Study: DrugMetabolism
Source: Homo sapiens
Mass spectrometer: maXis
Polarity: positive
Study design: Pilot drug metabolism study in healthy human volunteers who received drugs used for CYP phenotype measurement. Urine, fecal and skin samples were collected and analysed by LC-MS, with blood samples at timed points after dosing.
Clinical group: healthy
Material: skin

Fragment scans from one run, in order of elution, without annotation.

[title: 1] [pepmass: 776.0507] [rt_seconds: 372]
# ProductMz,Height
117.0870,67
186.1236,100
215.1461,65
244.1651,93
447.2908,83
505.3331,64
621.4219,78
772.5980,78
773.5209,75
773.5790,77
$$$$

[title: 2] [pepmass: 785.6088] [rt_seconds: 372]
# ProductMz,Height
175.1291,2
365.1358,11
366.1432,4
588.5403,5
781.5764,5
781.6216,5
782.6154,6
783.5941,39
784.0568,2
785.6083,100
$$$$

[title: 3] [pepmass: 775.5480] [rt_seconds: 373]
# ProductMz,Height
117.0881,62
186.1231,96
215.1440,86
233.1759,49
244.1663,73
273.1855,58
563.3837,40
679.4586,42
773.5373,52
775.5519,100
$$$$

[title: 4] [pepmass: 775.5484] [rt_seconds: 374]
# ProductMz,Height
117.0867,38
175.1322,30
186.1225,49
215.1422,47
244.1669,48
273.1866,45
302.2071,36
447.2942,34
773.5618,37
775.5540,100
$$$$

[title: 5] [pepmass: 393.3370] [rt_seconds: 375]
# ProductMz,Height
127.0359,40
197.1178,11
211.1315,16
239.1636,13
253.1804,20
267.1910,14
281.2099,12
295.2272,12
323.2575,13
393.3380,100
$$$$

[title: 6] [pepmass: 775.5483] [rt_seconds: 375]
# ProductMz,Height
175.1310,68
186.1217,94
215.1448,60
233.1730,70
244.1667,100
273.1848,73
447.2934,54
563.3729,54
621.4156,53
772.5199,63
$$$$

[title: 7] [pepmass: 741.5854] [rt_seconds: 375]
# ProductMz,Height
117.0870,3
171.1129,1
195.1456,1
233.1774,2
273.1863,1
496.8257,1
737.5461,3
738.5640,2
739.5707,33
741.5841,100
$$$$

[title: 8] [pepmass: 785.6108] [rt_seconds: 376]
# ProductMz,Height
233.1741,1
293.2180,1
365.1382,2
423.3667,2
781.6093,5
782.5372,1
782.5908,5
783.5974,24
784.0601,3
785.6100,100
$$$$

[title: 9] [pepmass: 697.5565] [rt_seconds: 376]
# ProductMz,Height
186.1261,2
235.1684,2
262.2562,2
518.4954,5
680.5378,3
693.5289,2
694.5327,7
695.4249,2
695.5429,48
697.5585,100
$$$$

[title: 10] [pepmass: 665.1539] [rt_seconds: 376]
# ProductMz,Height
108.0816,14
115.0704,8
117.0867,23
137.1026,10
175.1306,33
185.1526,8
233.1740,15
661.4715,8
662.4636,9
663.5155,100
$$$$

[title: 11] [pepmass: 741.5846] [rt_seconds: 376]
# ProductMz,Height
99.0767,1
117.0871,2
244.1639,1
273.1903,1
737.5306,2
738.5063,2
738.5709,3
739.4475,1
739.5679,33
741.5840,100
$$$$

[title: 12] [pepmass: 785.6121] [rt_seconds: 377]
# ProductMz,Height
175.1318,2
215.1447,1
273.1874,1
325.2738,2
331.2190,2
365.1309,2
781.6117,6
782.6014,7
783.5912,26
785.6098,100
$$$$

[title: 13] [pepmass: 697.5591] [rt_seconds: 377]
# ProductMz,Height
137.1286,1
421.3359,1
423.3719,1
678.5817,1
679.5413,1
680.5409,1
693.5222,1
694.5367,2
695.5415,36
697.5588,100
$$$$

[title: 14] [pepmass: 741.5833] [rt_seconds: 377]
# ProductMz,Height
117.0846,1
127.1091,1
307.2575,1
409.2592,1
737.5334,1
738.5156,2
738.5573,2
738.5988,1
739.5693,23
741.5844,100
$$$$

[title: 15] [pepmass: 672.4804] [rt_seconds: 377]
# ProductMz,Height
108.0824,100
117.0877,93
137.1033,68
166.1280,44
186.1228,52
215.1458,47
233.1717,49
377.3292,46
425.3742,65
669.5323,55
$$$$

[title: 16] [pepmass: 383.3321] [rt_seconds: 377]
# ProductMz,Height
113.0954,6
123.1115,5
133.0957,5
161.1346,5
163.1445,7
177.1234,6
213.1612,6
227.1742,7
381.3510,38
383.3313,100
$$$$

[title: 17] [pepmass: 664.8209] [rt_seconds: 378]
# ProductMz,Height
87.0404,20
108.0819,61
115.0717,22
117.0876,100
137.1041,42
157.1183,20
166.1260,32
175.1317,57
233.1721,38
291.2162,23
$$$$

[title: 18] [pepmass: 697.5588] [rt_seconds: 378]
# ProductMz,Height
115.0723,1
161.0914,1
227.1999,1
307.2705,1
327.2235,1
693.5215,1
694.4677,2
694.5354,2
695.5436,30
697.5583,100
$$$$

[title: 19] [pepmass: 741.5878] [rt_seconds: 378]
# ProductMz,Height
117.0875,2
175.1304,1
299.0580,1
438.7953,2
554.8723,1
737.5685,1
738.5508,4
739.4718,1
739.5662,24
741.5851,100
$$$$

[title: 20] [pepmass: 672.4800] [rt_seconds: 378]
# ProductMz,Height
108.0822,62
117.0875,80
137.1028,96
166.1269,58
175.1311,72
233.1732,63
377.3254,100
411.3642,68
669.4879,49
669.5270,59
$$$$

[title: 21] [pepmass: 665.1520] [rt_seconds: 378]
# ProductMz,Height
99.0764,25
108.0832,53
115.0708,23
117.0877,100
137.1043,40
166.1267,20
175.1327,66
204.1579,20
233.1717,26
663.5166,86
$$$$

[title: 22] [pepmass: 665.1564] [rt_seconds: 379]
# ProductMz,Height
108.0826,68
115.0730,21
117.0879,100
137.1037,45
157.1212,24
166.1268,21
175.1322,66
233.1758,32
663.4527,27
663.5151,38
$$$$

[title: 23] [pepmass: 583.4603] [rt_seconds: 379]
# ProductMz,Height
125.0949,3
159.1159,3
189.1148,3
205.1971,3
395.3663,15
396.3700,4
423.3593,5
558.0247,3
581.4364,4
583.4544,100
$$$$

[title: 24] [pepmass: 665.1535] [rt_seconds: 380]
# ProductMz,Height
99.0768,29
108.0822,27
117.0877,100
137.1053,28
157.1201,21
166.1248,22
175.1316,61
204.1517,18
233.1740,44
663.5152,33
$$$$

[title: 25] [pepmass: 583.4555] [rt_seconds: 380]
# ProductMz,Height
189.1661,4
205.1958,4
273.2202,3
423.3611,70
424.3635,23
425.3776,12
558.0221,5
580.5005,4
581.4430,11
583.4556,100
$$$$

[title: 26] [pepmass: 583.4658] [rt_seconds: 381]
# ProductMz,Height
151.0706,4
221.1471,3
423.3627,100
424.3660,23
425.3728,11
558.0167,3
580.4611,4
581.4349,7
$$$$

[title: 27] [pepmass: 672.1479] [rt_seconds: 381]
# ProductMz,Height
108.0821,90
115.0714,45
117.0875,91
137.1032,99
166.1271,100
175.1316,93
186.1227,52
233.1723,50
377.3252,43
669.5206,71
$$$$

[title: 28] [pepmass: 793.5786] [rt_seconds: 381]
# ProductMz,Height
108.0822,41
115.0723,34
117.0894,58
137.1039,28
166.1273,39
175.1316,93
204.1529,40
233.1746,100
262.1956,38
291.2173,45
$$$$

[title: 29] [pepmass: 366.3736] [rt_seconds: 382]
# ProductMz,Height
97.0966,11
121.0989,9
125.1301,7
137.1316,7
163.1444,9
184.1647,7
349.2950,6
349.3487,16
350.3502,7
366.3764,100
$$$$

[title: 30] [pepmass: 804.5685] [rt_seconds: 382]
# ProductMz,Height
117.0878,100
175.1322,62
185.1147,48
186.1240,51
215.1465,67
233.1757,60
244.1670,77
307.2662,48
679.4572,47
801.5702,66
$$$$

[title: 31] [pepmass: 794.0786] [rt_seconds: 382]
# ProductMz,Height
108.0829,40
115.0725,41
117.0878,74
137.1043,52
166.1261,50
175.1317,100
204.1539,46
233.1735,93
262.1952,55
291.2168,64
$$$$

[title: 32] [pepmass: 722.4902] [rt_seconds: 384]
# ProductMz,Height
117.0868,9
175.1312,6
495.2667,14
551.3305,26
552.3315,12
607.3907,33
608.3944,16
663.4533,100
664.4566,46
665.4632,10
$$$$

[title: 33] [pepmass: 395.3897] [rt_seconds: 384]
# ProductMz,Height
81.0661,32
113.1289,42
139.1096,28
145.0989,26
149.1317,20
159.1160,35
241.1889,21
265.2523,100
283.2670,39
393.3211,36
$$$$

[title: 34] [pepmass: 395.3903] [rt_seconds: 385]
# ProductMz,Height
145.0999,33
147.1147,22
149.1292,13
159.1170,24
247.2412,16
265.2503,36
266.2589,13
268.1797,24
283.2646,22
393.3166,100
$$$$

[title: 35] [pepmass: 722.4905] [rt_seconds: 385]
# ProductMz,Height
175.1317,5
439.2062,8
495.2648,19
551.3292,30
552.3303,11
607.3903,37
608.3931,21
663.4529,100
664.4556,45
665.4624,10
$$$$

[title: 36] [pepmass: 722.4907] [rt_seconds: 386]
# ProductMz,Height
439.2039,9
495.2664,19
496.2705,7
551.3289,30
552.3334,10
607.3902,37
608.3966,17
663.4528,100
664.4561,46
665.4588,11
$$$$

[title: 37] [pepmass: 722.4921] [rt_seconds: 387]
# ProductMz,Height
439.2053,9
495.2671,20
496.2677,7
551.3292,30
552.3327,13
607.3920,40
608.3958,16
663.4528,100
664.4546,50
665.4625,11
$$$$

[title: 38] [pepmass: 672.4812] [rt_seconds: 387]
# ProductMz,Height
108.0826,100
115.0707,47
117.0871,76
137.1027,62
166.1276,89
175.1289,68
215.1479,61
233.1747,59
307.2649,57
669.5204,48
$$$$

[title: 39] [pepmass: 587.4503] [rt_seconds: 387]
# ProductMz,Height
411.3626,100
412.3666,23
513.4141,21
514.4180,9
555.4265,52
556.4299,17
558.0186,6
584.4471,7
585.4742,16
587.4553,70
$$$$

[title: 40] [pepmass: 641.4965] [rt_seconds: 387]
# ProductMz,Height
89.0541,3
177.1114,3
283.2603,3
411.3565,3
425.3738,4
638.4977,5
638.5463,4
639.4623,8
639.5116,14
641.4965,100
$$$$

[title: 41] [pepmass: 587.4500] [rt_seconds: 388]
# ProductMz,Height
299.2569,7
411.3618,43
412.3705,12
513.4127,17
514.4156,6
555.4227,50
556.4266,15
584.4285,4
585.4682,33
587.4485,100
$$$$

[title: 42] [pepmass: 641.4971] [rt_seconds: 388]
# ProductMz,Height
123.0788,3
151.0919,2
281.2477,3
471.3442,3
638.4305,3
638.4940,4
639.3808,4
639.4798,8
639.4989,8
641.4960,100
$$$$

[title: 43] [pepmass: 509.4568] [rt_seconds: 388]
# ProductMz,Height
89.0553,21
97.0971,10
123.1107,11
133.0921,10
211.1952,10
252.2718,10
417.3409,10
506.3941,12
507.4099,20
509.4528,100
$$$$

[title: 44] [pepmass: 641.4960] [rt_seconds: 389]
# ProductMz,Height
133.0951,3
157.0850,2
216.1619,3
283.2575,5
295.1879,3
471.3305,3
638.4529,2
638.5167,3
639.4794,15
641.4968,100
$$$$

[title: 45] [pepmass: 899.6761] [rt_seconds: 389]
# ProductMz,Height
227.1974,5
283.2614,5
307.2593,12
308.2680,5
895.6461,3
895.7245,4
896.6680,3
896.7224,4
897.6564,9
899.6777,100
$$$$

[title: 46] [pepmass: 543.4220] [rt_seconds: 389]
# ProductMz,Height
95.0452,4
227.1991,4
241.1602,5
469.3898,34
470.3820,10
511.3977,78
512.4012,20
540.4302,14
541.4462,23
543.4245,100
$$$$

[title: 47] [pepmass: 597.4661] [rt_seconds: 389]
# ProductMz,Height
317.1672,3
409.3471,3
411.3616,19
412.3715,7
413.3787,4
423.3632,3
579.4863,3
594.4724,4
595.4639,6
597.4691,100
$$$$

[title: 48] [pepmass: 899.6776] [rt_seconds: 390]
# ProductMz,Height
89.0541,3
227.2059,4
283.2618,4
307.2647,6
308.2656,3
895.7333,3
896.6469,3
896.7322,5
897.6738,13
899.6782,100
$$$$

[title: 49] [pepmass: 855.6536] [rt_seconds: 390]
# ProductMz,Height
175.1368,3
227.2036,7
283.2614,8
307.2618,10
309.2741,3
349.2547,3
851.6096,3
853.6479,11
853.7099,3
855.6548,100
$$$$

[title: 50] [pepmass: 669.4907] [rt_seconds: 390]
# ProductMz,Height
108.0817,9
115.0707,9
117.0897,7
157.1202,7
175.1306,14
233.1719,9
307.2643,16
666.5348,23
667.5452,32
669.4911,100
$$$$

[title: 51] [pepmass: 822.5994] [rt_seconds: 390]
# ProductMz,Height
101.0919,32
108.0829,62
117.0877,63
157.1203,36
175.1314,100
176.1328,34
227.1974,41
233.1738,84
262.1975,59
291.2152,33
$$$$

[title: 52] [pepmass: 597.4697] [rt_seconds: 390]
# ProductMz,Height
279.2393,2
295.1870,2
317.1738,8
412.3621,2
423.3562,3
425.3686,3
594.4865,3
595.4652,3
595.4891,4
597.4702,100
$$$$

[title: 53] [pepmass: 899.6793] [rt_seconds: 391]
# ProductMz,Height
283.2625,3
291.1980,3
307.2595,9
308.2646,4
895.6440,3
895.7225,2
896.7349,3
897.6614,17
897.7422,3
899.6793,100
$$$$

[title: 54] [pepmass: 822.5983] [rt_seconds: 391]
# ProductMz,Height
108.0821,32
117.0884,84
137.1042,54
157.1216,41
166.1272,56
175.1313,88
204.1526,49
233.1735,100
262.1948,44
291.2166,64
$$$$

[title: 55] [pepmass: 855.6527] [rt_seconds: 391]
# ProductMz,Height
175.1310,4
227.2016,5
233.1704,4
283.2620,7
307.2637,10
309.2809,3
852.6191,4
852.6922,3
853.6444,7
855.6509,100
$$$$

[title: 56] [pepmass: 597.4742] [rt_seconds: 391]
# ProductMz,Height
295.1899,4
317.1693,12
423.3253,4
423.3635,19
424.3680,8
425.3743,3
427.3033,6
594.4720,3
595.4597,10
597.4694,100
$$$$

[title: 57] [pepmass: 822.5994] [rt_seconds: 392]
# ProductMz,Height
108.0821,38
115.0715,35
117.0871,66
137.1031,40
166.1264,34
175.1310,100
204.1517,34
233.1736,77
262.1959,44
291.2167,47
$$$$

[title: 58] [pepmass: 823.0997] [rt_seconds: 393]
# ProductMz,Height
108.0821,56
115.0720,39
117.0872,100
137.1046,36
166.1258,52
175.1312,93
204.1539,47
233.1736,98
262.1954,42
291.2173,47
$$$$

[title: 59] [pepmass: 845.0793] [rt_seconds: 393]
# ProductMz,Height
175.1309,6
186.1228,4
273.1858,4
307.2642,8
841.6376,10
842.1011,12
842.6058,8
842.6246,9
843.0965,6
845.0823,100
$$$$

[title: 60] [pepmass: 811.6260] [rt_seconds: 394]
# ProductMz,Height
87.0402,3
117.0878,4
227.2014,4
283.2635,4
307.2643,10
308.2671,3
808.6818,6
809.6066,10
809.6960,3
811.6262,100
$$$$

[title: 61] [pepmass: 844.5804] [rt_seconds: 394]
# ProductMz,Height
186.1243,4
215.1452,2
233.1731,2
307.2564,2
563.3732,2
840.6677,5
841.6365,7
842.1047,6
842.6080,7
844.5809,100
$$$$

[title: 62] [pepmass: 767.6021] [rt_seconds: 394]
# ProductMz,Height
227.1991,12
228.2027,4
307.2639,17
308.2677,3
309.2748,2
423.3649,2
445.2713,2
764.5410,1
765.5836,9
767.6019,100
$$$$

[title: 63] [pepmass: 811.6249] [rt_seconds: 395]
# ProductMz,Height
117.0873,3
166.1259,3
175.1320,3
227.1982,3
283.2654,6
307.2634,9
308.2686,4
808.6901,4
809.6102,17
811.6252,100
$$$$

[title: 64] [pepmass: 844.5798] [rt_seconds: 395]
# ProductMz,Height
186.1226,3
233.1720,3
307.2629,6
323.2610,2
621.4163,3
840.6566,7
841.6268,8
842.1059,6
842.6146,7
844.5793,100
$$$$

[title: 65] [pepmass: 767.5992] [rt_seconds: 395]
# ProductMz,Height
151.1078,2
227.2010,13
283.2625,2
307.2613,14
308.2657,3
411.3611,3
764.5176,2
764.5634,3
765.5897,7
767.5996,100
$$$$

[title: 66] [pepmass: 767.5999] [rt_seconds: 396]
# ProductMz,Height
227.2018,6
283.2610,2
307.2628,15
308.2677,2
411.3638,1
763.5653,2
764.5220,2
764.6680,2
765.5855,6
767.6012,100
$$$$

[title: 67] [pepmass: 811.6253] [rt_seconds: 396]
# ProductMz,Height
115.0722,2
117.0877,3
175.1320,3
186.1247,2
283.2650,5
307.2621,6
308.2682,5
808.6780,3
809.6080,20
811.6271,100
$$$$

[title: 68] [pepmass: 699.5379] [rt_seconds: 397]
# ProductMz,Height
199.1472,2
215.1470,2
228.2031,2
283.2617,3
307.2611,2
308.2664,2
695.5344,2
696.5438,8
697.5408,15
699.5370,100
$$$$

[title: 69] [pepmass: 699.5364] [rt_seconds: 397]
# ProductMz,Height
175.1318,2
267.1746,2
307.2628,2
323.2590,2
363.2549,2
695.5724,2
696.5524,5
697.4562,3
697.5484,13
699.5386,100
$$$$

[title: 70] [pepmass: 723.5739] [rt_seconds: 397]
# ProductMz,Height
117.0856,3
227.2009,20
262.2492,4
307.2653,15
546.5209,4
551.3382,3
663.4568,6
708.5732,3
721.5558,7
723.5736,100
$$$$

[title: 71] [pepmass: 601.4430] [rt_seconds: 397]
# ProductMz,Height
317.1742,48
318.1757,10
319.1887,5
345.2093,3
411.3639,89
412.3636,26
598.4770,9
599.4272,10
599.4872,9
601.4437,100
$$$$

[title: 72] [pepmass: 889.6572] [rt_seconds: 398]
# ProductMz,Height
117.0874,2
227.1990,2
307.2637,4
323.2579,2
885.6075,4
885.6843,9
886.6918,6
887.5869,3
887.6460,6
889.6579,100
$$$$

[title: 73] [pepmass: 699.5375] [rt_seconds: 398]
# ProductMz,Height
95.0444,1
137.1330,1
283.2667,2
307.2612,5
323.2499,2
395.3674,2
695.5991,1
696.5514,6
697.5511,12
699.5377,100
$$$$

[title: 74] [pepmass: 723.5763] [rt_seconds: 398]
# ProductMz,Height
108.0822,2
175.1336,2
227.1992,9
228.2021,2
307.2629,11
308.2662,3
663.4492,4
664.4543,2
721.5586,7
723.5744,100
$$$$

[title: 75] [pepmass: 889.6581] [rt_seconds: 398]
# ProductMz,Height
227.2005,5
323.2584,3
885.5905,2
885.6876,5
886.6203,4
886.6853,3
887.6043,3
887.6499,3
887.6836,4
889.6594,100
$$$$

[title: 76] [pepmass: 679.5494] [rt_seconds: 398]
# ProductMz,Height
108.0813,6
117.0868,8
175.1323,7
227.1997,73
228.2039,10
307.2649,36
365.1397,6
366.1390,7
677.5330,12
679.5497,100
$$$$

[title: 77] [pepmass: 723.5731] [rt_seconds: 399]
# ProductMz,Height
117.0894,3
227.1994,10
262.2541,1
307.2615,9
308.2766,1
607.3870,1
663.4517,3
664.4597,1
721.5568,10
723.5736,100
$$$$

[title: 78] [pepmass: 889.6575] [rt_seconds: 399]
# ProductMz,Height
227.1998,3
228.2031,2
307.2620,2
323.2514,2
885.6935,4
886.6348,3
886.7051,3
887.6014,2
887.6917,4
889.6569,100
$$$$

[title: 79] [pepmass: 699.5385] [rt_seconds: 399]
# ProductMz,Height
115.0742,3
175.1324,3
227.2028,3
307.2627,4
323.2606,6
680.6229,3
696.5367,6
697.4780,3
697.5560,15
699.5380,100
$$$$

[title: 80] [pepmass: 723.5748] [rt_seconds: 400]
# ProductMz,Height
117.0885,3
227.1995,7
307.2626,8
308.2655,2
546.5255,2
663.4530,4
664.4578,2
708.5870,2
721.5583,13
723.5739,100
$$$$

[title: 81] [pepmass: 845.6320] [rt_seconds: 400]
# ProductMz,Height
117.0871,3
175.1320,3
227.2027,3
841.5854,3
841.6332,4
841.6695,6
842.6677,5
843.6077,5
843.6486,4
845.6314,100
$$$$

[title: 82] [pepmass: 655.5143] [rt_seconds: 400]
# ProductMz,Height
195.1258,1
283.2605,1
307.2610,2
309.2753,1
337.1028,2
338.1060,1
394.9619,2
652.5231,6
653.5294,13
655.5109,100
$$$$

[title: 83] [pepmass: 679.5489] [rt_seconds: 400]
# ProductMz,Height
108.0813,3
117.0895,4
133.0811,3
227.2014,22
228.2069,3
307.2638,15
337.1068,5
365.1401,10
677.5226,8
679.5490,100
$$$$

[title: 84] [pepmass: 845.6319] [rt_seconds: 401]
# ProductMz,Height
117.0865,1
175.1315,2
227.1992,2
228.2005,1
262.1918,1
841.6660,6
842.6414,4
842.6861,2
843.6127,3
845.6323,100
$$$$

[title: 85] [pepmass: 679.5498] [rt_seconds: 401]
# ProductMz,Height
117.0890,6
227.1996,23
228.2083,3
233.1768,3
307.2642,20
308.2643,2
337.1035,2
365.1379,8
677.5342,8
679.5490,100
$$$$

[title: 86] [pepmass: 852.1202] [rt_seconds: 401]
# ProductMz,Height
108.0823,39
117.0874,80
157.1192,52
166.1265,41
175.1320,90
233.1746,100
262.1951,52
291.2174,37
847.6401,50
848.6473,53
$$$$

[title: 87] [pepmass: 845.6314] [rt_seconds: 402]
# ProductMz,Height
87.0393,2
227.1996,5
228.2054,2
233.1726,2
841.6706,6
842.6760,4
843.5945,3
843.6348,2
843.6810,3
845.6314,100
$$$$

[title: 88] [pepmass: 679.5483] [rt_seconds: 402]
# ProductMz,Height
117.0891,5
137.1046,3
227.2002,12
307.2671,10
337.1074,2
365.1356,6
366.1425,3
677.4789,4
677.5331,10
679.5479,100
$$$$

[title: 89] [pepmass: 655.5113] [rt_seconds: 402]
# ProductMz,Height
167.1059,1
195.1353,2
307.2618,2
309.2821,1
333.2451,1
395.3562,1
652.5292,2
652.5732,1
653.5322,8
655.5101,100
$$$$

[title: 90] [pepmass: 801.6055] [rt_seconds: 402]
# ProductMz,Height
175.1295,2
227.2007,3
233.1739,2
323.2582,3
797.6094,4
797.6494,4
798.5997,3
798.6631,2
799.6061,3
801.6068,100
$$$$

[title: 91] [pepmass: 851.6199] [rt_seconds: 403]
# ProductMz,Height
101.0921,42
108.0816,41
117.0882,83
137.1050,42
166.1266,39
175.1313,95
233.1736,100
262.1955,58
291.2166,49
847.6382,44
$$$$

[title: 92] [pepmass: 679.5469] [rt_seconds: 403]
# ProductMz,Height
117.0873,4
175.1360,2
227.1992,9
233.1740,2
307.2661,6
308.2682,2
365.1342,5
676.5100,2
677.5319,15
679.5479,100
$$$$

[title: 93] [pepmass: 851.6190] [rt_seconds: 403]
# ProductMz,Height
108.0825,37
117.0880,72
137.1043,50
166.1276,31
175.1323,62
204.1550,31
233.1738,100
262.1965,36
291.2175,48
847.6379,31
$$$$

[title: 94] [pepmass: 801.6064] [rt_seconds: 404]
# ProductMz,Height
117.0877,2
227.2028,3
228.2048,1
233.1782,1
323.2548,1
797.6501,4
798.6329,4
799.5580,1
799.6375,2
801.6060,100
$$$$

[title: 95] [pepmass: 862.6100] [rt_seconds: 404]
# ProductMz,Height
117.0878,74
175.1325,51
186.1233,70
215.1448,78
233.1754,48
244.1639,77
273.1877,82
302.2088,100
505.3391,57
621.4177,52
$$$$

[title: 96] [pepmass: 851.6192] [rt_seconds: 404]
# ProductMz,Height
101.0922,28
115.0709,33
117.0876,58
137.1049,28
157.1185,25
175.1314,100
204.1521,38
233.1737,83
262.1957,42
291.2156,50
$$$$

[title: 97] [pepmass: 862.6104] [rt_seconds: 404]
# ProductMz,Height
117.0875,69
175.1312,80
186.1227,69
215.1438,100
244.1664,74
273.1866,81
302.2061,62
505.3311,55
563.3745,65
679.4578,60
$$$$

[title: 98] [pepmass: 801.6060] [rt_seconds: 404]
# ProductMz,Height
117.0864,2
175.1310,2
227.1985,2
228.2029,2
323.2585,1
797.6384,5
798.6320,3
799.5662,2
799.6177,3
801.6055,100
$$$$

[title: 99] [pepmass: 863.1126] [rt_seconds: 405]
# ProductMz,Height
117.0876,68
175.1317,62
186.1239,71
215.1442,53
244.1651,100
273.1890,74
447.2910,72
505.3352,59
621.4174,62
795.5359,53
$$$$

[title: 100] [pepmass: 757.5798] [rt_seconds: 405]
# ProductMz,Height
117.0885,1
227.1994,2
228.2019,2
409.2688,1
421.3462,1
753.6135,2
754.6050,2
755.5029,1
755.5923,4
757.5804,100
$$$$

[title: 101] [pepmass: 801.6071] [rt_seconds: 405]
# ProductMz,Height
117.0870,2
175.1330,2
227.1994,5
233.1711,2
291.2188,1
323.2571,1
797.6420,7
798.6238,3
799.6150,5
801.6058,100
$$$$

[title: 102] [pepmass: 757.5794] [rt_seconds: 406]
# ProductMz,Height
117.0867,1
227.2004,2
228.2036,1
323.2601,1
411.3635,2
495.3160,1
753.6155,2
754.6172,2
755.5916,3
757.5801,100
$$$$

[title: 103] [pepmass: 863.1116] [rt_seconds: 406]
# ProductMz,Height
117.0865,72
157.1192,59
175.1324,63
186.1239,64
215.1445,55
244.1663,100
273.1872,92
302.2076,78
447.2935,57
563.3778,63
$$$$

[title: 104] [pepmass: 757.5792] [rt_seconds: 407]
# ProductMz,Height
175.1313,1
227.2005,2
228.2052,2
411.3636,1
753.6267,2
754.5783,1
754.6281,2
755.5563,2
755.6020,2
757.5795,100
$$$$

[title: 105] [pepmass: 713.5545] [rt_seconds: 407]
# ProductMz,Height
108.0841,1
115.0729,1
157.1013,1
227.2018,2
323.2604,2
360.2478,1
709.5704,1
710.5579,5
711.5610,3
713.5546,100
$$$$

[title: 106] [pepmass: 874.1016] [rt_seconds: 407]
# ProductMz,Height
117.0861,3
186.1221,3
273.1889,3
309.2769,3
563.3701,3
870.6619,2
871.1217,11
871.6384,24
872.1243,7
874.1027,100
$$$$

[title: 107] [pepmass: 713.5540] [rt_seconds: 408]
# ProductMz,Height
108.0809,1
133.0826,1
307.2597,1
323.2585,2
447.2877,1
709.5706,1
710.5765,2
711.5413,3
711.5699,3
713.5542,100
$$$$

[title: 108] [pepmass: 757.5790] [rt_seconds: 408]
# ProductMz,Height
175.1340,1
227.2021,4
228.1999,2
323.2528,1
411.3690,2
753.6196,2
754.5972,2
754.6264,3
755.6006,2
757.5797,100
$$$$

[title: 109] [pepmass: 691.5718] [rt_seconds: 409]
# ProductMz,Height
108.0830,8
117.0883,24
137.1031,6
166.1273,11
175.1313,18
227.2007,100
228.2040,19
233.1705,9
505.3347,5
689.5198,7
$$$$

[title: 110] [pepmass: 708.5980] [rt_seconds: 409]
# ProductMz,Height
117.0842,5
175.1293,8
227.1992,100
228.2020,14
284.2635,7
365.1343,6
706.1490,21
706.4842,19
706.8187,20
708.5990,76
$$$$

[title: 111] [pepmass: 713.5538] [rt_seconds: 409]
# ProductMz,Height
117.0904,1
175.1302,1
227.1965,1
228.2013,1
323.2560,1
710.5562,1
710.6053,2
711.5161,1
711.5723,3
713.5536,100
$$$$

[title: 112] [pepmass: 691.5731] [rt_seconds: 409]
# ProductMz,Height
108.0828,10
117.0872,11
137.1048,8
157.1179,6
166.1265,7
175.1319,8
224.1680,6
227.1998,100
228.2035,15
689.5212,6
$$$$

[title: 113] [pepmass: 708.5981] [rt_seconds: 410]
# ProductMz,Height
117.0858,8
175.1340,7
227.1998,100
228.2047,13
365.1385,7
647.5438,6
706.1491,17
706.4825,38
706.8231,14
708.5969,70
$$$$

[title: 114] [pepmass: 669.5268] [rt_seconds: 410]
# ProductMz,Height
181.1070,1
228.2054,1
307.2650,1
323.2529,2
386.2377,1
387.2658,2
665.5512,1
666.5291,2
667.5469,8
669.5267,100
$$$$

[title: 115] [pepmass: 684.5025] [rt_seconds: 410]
# ProductMz,Height
108.0814,45
117.0874,100
137.1042,44
157.1208,22
166.1262,17
175.1322,81
233.1741,58
291.2169,17
681.5528,36
682.5641,23
$$$$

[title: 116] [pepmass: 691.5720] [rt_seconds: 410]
# ProductMz,Height
108.0829,13
117.0878,14
137.1042,9
166.1259,6
175.1320,10
186.1236,9
215.1486,7
227.2008,100
228.2018,16
233.1773,6
$$$$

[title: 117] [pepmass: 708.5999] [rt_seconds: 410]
# ProductMz,Height
117.0874,4
133.0817,5
227.2003,100
228.2014,15
284.2652,4
365.1374,11
706.1503,19
706.4851,18
706.8145,14
708.6004,39
$$$$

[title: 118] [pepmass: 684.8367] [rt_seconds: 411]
# ProductMz,Height
99.0761,21
108.0814,51
115.0715,30
117.0881,74
137.1042,25
166.1269,38
175.1316,100
233.1754,30
681.5586,35
682.5620,27
$$$$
